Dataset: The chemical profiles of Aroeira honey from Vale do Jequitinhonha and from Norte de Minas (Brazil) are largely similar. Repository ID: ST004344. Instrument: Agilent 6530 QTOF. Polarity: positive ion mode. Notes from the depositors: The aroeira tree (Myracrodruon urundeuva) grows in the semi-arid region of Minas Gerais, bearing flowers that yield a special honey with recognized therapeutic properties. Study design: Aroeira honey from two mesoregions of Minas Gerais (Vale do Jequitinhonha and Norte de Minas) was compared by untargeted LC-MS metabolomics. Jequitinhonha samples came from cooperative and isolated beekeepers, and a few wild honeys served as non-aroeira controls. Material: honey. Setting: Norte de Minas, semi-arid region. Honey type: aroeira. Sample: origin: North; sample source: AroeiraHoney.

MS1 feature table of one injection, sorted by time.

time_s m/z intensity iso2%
568 140.957 1.1e3 -
568 176.070 1.9e3 -
568 261.129 1.4e3 -
568 283.171 1.4e3 -
568 353.302 1.1e3 -
569 269.127 3.3e3 -
569 120.081 2.2e3 -
569 166.086 1.5e3 -
569 257.130 1.1e3 -
569 209.114 3.4e3 -
569 347.085 1.7e3 -
569 109.099 1.4e3 -
569 292.169 1.1e3 -
570 185.107 4.1e3 -
570 303.135 2.6e3 -
570 100.932 2.1e3 -
570 414.266 1.4e3 -
570 267.119 2.9e3 -
570 407.189 2.7e3 -
570 207.137 2.0e3 -
570 381.142 1.9e3 -
570 289.160 1.7e3 -
570 148.039 1.6e3 -
570 425.156 1.4e3 -
570 265.024 1.4e3 -
570 116.930 1.4e3 -
570 411.155 1.4e3 -
571 149.095 1.2e3 -
571 129.102 1.5e3 -
571 121.099 1.1e3 -
572 337.090 4.3e3 -
572 158.060 3.3e3 -
572 307.077 1.5e3 -
572 153.136 1.1e3 -
572 311.113 2.6e3 -
572 245.130 1.7e3 -
573 274.118 3.9e3 -
573 188.071 3.9e3 -
573 128.070 3.7e3 -
573 242.154 1.9e3 -
